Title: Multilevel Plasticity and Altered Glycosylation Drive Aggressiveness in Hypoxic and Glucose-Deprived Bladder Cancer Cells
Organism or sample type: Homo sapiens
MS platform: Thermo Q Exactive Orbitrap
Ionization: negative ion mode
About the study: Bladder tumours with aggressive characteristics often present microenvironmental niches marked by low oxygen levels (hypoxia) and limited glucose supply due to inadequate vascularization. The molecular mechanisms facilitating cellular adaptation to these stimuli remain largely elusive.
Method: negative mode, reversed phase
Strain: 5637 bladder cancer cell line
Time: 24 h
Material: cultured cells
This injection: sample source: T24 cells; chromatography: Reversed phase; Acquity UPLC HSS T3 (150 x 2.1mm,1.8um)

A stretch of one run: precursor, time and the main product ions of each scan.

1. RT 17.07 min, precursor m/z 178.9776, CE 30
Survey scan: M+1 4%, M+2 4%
m/z 90.9971, 715; 104.9270, 39; 134.9873, 999; 178.9776, 97

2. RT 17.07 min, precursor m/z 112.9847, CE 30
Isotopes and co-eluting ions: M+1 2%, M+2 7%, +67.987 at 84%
m/z 68.9946, 999

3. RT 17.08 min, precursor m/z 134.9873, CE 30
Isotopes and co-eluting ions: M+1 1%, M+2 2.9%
m/z 87.9241, 117; 90.9236, 69; 90.9971, 999; 103.9192, 287; 104.9270, 102

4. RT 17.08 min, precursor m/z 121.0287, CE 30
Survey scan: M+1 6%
m/z 52.5762, 44; 61.5406, 36; 69.8146, 38; 76.2897, 39; 93.0335, 105; 121.0286, 999

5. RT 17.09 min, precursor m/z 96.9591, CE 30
m/z 78.9579, 93; 79.9562, 54; 96.9591, 999

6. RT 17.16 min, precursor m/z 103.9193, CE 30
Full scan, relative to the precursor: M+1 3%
m/z 61.7733, 12; 67.4268, 12; 74.0403, 13; 74.6189, 12; 78.5135, 14; 87.9239, 37; 92.6259, 16; 103.9193, 999

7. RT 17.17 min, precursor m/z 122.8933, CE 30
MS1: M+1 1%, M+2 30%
m/z 60.8955, 51; 76.9553, 72; 78.9970, 621; 87.9242, 326; 94.9920, 254; 95.0127, 151; 105.9349, 122; 122.8933, 999

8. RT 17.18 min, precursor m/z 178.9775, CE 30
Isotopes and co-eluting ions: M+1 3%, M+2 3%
m/z 90.9971, 778; 104.9272, 41; 134.9872, 999; 178.9774, 128

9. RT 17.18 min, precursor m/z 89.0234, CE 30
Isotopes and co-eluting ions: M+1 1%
m/z 52.3048, 21; 65.8445, 23; 89.0233, 999

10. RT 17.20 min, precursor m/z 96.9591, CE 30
m/z 78.9579, 85; 79.9562, 51; 96.9591, 999

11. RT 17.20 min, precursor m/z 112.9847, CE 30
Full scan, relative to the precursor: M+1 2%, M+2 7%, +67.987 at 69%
m/z 61.9871, 34; 68.9946, 999

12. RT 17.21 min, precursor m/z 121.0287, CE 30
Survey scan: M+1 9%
m/z 60.0004, 42; 70.0506, 46; 93.0333, 91; 121.0287, 999

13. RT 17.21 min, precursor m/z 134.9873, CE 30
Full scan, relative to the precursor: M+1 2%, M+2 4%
m/z 62.9441, 52; 87.9242, 84; 89.0241, 49; 90.9238, 101; 90.9972, 999; 103.9193, 208; 104.9271, 92

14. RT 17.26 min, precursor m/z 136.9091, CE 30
m/z 87.9242, 58; 92.9190, 999; 93.0336, 274; 108.0212, 30

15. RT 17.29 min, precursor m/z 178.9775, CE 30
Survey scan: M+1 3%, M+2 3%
m/z 90.9971, 707; 104.9273, 46; 134.9874, 999; 178.9779, 127

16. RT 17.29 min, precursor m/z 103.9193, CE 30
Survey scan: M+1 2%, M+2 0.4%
m/z 50.4119, 11; 67.4510, 13; 85.9290, 15; 87.9243, 69; 100.7038, 14; 103.9193, 999

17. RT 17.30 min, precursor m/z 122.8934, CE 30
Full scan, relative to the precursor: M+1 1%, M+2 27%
m/z 63.9966, 71; 78.9970, 787; 87.9242, 356; 89.0045, 83; 94.9919, 334; 95.0129, 567; 120.1416, 90; 122.8933, 999

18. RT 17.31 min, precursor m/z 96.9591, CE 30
m/z 78.9579, 101; 79.9562, 53; 96.9591, 999

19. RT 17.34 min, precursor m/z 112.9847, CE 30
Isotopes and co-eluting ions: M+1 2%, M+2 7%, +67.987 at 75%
m/z 68.9946, 999; 112.9845, 46

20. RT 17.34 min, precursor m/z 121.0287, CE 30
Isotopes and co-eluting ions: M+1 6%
m/z 53.1796, 38; 66.6944, 54; 68.2932, 38; 73.5005, 45; 74.5345, 41; 76.8687, 39; 87.0485, 54; 93.0333, 99; 121.0286, 999

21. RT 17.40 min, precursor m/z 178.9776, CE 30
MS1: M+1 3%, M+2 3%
m/z 90.9971, 684; 134.9873, 999; 178.9779, 95

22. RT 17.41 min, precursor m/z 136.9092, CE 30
m/z 92.9189, 999; 93.0335, 175; 108.0203, 41

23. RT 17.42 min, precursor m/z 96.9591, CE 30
m/z 78.9580, 96; 79.9563, 53; 96.9591, 999

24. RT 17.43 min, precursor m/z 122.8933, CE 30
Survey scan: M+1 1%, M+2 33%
m/z 71.0997, 57; 78.9970, 600; 80.8747, 69; 87.9242, 351; 94.9919, 349; 95.0128, 344; 122.8935, 999

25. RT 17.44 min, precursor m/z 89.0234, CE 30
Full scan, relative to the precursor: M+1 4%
m/z 62.2745, 22; 69.6962, 21; 87.0076, 27; 89.0233, 999

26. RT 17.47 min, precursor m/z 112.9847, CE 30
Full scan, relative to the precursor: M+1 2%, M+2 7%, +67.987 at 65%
m/z 68.9946, 999

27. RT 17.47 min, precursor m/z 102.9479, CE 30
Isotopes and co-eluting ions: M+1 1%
m/z 54.9335, 113; 59.0126, 162; 87.9243, 999

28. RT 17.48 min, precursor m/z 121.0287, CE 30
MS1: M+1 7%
m/z 51.0966, 47; 93.0334, 91; 121.0286, 999

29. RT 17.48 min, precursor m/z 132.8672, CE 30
m/z 60.0438, 37; 72.0226, 40; 75.0305, 48; 132.8672, 999

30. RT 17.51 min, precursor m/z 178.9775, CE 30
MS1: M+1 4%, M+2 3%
m/z 90.9970, 752; 104.9272, 48; 134.9872, 999; 178.9773, 126

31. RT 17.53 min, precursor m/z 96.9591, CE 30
m/z 78.9579, 93; 79.9562, 53; 96.9591, 999

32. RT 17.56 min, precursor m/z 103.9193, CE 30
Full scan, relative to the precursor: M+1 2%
m/z 70.1235, 12; 87.9241, 73; 88.7344, 14; 91.9480, 15; 103.9193, 999

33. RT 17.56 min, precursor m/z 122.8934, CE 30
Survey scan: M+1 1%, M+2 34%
m/z 78.9968, 451; 87.9241, 358; 94.9920, 163; 95.0129, 260; 105.9349, 83; 122.8935, 999

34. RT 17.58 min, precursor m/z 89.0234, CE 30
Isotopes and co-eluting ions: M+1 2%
m/z 52.6071, 28; 53.3976, 27; 58.3192, 30; 66.6804, 32; 75.0573, 30; 77.1919, 29; 89.0234, 999

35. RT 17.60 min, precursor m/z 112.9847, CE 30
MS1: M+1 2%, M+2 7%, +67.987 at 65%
m/z 68.9946, 999

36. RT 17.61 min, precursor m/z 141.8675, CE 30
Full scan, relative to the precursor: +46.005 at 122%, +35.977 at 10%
m/z 55.9409, 113; 123.9010, 779; 141.8674, 999

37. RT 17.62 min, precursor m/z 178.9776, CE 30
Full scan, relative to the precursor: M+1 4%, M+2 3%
m/z 90.9971, 626; 104.9269, 38; 134.9872, 999; 178.9775, 118

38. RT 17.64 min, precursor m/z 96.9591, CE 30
m/z 78.9579, 102; 79.9562, 61; 96.9591, 999

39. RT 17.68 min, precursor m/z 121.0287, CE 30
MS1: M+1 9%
m/z 50.3721, 39; 62.2247, 45; 63.1046, 36; 64.4859, 38; 93.0334, 114; 114.3587, 49; 121.0288, 999

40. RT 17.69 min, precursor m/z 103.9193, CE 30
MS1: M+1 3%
m/z 57.5429, 11; 87.9242, 70; 103.9193, 999

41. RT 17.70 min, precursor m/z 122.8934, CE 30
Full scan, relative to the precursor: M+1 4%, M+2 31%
m/z 78.9972, 707; 87.9244, 320; 94.9919, 153; 95.0131, 281; 105.9349, 114; 122.8934, 999

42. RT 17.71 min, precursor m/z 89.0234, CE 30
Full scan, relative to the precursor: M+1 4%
m/z 59.0125, 58; 59.0812, 27; 71.0127, 43; 89.0233, 999

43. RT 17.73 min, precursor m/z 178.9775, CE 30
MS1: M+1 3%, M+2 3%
m/z 90.9970, 672; 104.9272, 30; 134.9872, 999; 178.9774, 102

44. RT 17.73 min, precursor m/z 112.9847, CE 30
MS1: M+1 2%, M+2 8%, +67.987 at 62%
m/z 68.9945, 999; 112.9849, 36

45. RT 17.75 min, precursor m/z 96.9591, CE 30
m/z 78.9579, 94; 79.9562, 54; 96.9591, 999

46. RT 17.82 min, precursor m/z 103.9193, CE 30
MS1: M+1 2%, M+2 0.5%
m/z 54.8893, 13; 57.4346, 14; 58.7760, 14; 64.7518, 13; 65.9916, 13; 68.7571, 14; 87.9243, 62; 92.7849, 16; 93.5674, 14; 93.5730, 18; 103.9193, 999

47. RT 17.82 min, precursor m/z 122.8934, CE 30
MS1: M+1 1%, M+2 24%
m/z 69.0628, 58; 78.9968, 528; 87.9241, 150; 94.9919, 163; 95.0126, 301; 105.9350, 158; 120.0623, 86; 122.8935, 999

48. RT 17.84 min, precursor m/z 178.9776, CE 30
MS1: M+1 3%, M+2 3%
m/z 90.9971, 741; 104.9272, 43; 134.9873, 999; 178.9775, 109

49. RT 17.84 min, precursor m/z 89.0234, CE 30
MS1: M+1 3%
m/z 52.0031, 21; 59.0125, 24; 70.9674, 23; 71.0129, 25; 87.0077, 36; 89.0233, 999

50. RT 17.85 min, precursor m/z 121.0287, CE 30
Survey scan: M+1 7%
m/z 79.1000, 53; 93.0336, 81; 104.9923, 54; 121.0286, 999

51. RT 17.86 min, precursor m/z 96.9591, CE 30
m/z 78.9579, 100; 79.9562, 62; 96.9591, 999

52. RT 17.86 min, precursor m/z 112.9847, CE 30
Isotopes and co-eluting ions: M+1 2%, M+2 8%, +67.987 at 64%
m/z 68.9946, 999

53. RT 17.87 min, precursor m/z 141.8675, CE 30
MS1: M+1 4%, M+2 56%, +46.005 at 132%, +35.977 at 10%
m/z 64.5698, 126; 92.6276, 254; 123.9014, 756; 141.8676, 999

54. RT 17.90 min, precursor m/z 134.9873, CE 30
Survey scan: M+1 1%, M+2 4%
m/z 87.9240, 66; 90.9236, 87; 90.9971, 999; 103.9096, 45; 103.9192, 239; 104.9270, 202

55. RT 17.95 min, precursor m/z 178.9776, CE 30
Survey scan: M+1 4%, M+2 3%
m/z 90.9971, 697; 104.9270, 50; 134.9874, 999; 178.9776, 119

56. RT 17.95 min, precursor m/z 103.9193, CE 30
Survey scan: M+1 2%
m/z 51.4782, 13; 57.1870, 13; 63.7894, 13; 65.7954, 15; 73.7029, 15; 79.7439, 18; 87.9243, 37; 92.6276, 23; 103.9193, 999

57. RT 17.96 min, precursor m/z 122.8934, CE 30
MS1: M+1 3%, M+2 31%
m/z 56.0526, 71; 78.9971, 585; 87.9242, 472; 94.9917, 395; 95.0128, 325; 122.8935, 999

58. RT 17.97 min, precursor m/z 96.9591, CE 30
m/z 78.9579, 107; 79.9562, 52; 96.9591, 999

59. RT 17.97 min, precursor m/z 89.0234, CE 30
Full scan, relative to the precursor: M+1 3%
m/z 52.8267, 24; 55.1199, 30; 59.0123, 28; 77.9165, 31; 82.5817, 31; 89.0234, 999

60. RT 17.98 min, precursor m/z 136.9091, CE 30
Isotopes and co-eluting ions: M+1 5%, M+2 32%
m/z 92.9190, 999; 93.0335, 245; 108.0207, 51

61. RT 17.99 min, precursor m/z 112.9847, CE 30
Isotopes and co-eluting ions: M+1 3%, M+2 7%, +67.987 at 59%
m/z 68.9946, 999; 112.9848, 31

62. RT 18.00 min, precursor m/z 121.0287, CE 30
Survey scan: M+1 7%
m/z 58.1779, 37; 60.3074, 32; 60.3870, 34; 61.0239, 35; 61.4961, 34; 62.5245, 33; 66.3129, 35; 67.8549, 39; 75.6419, 34; 93.0337, 103; 100.6261, 42; 121.0288, 999
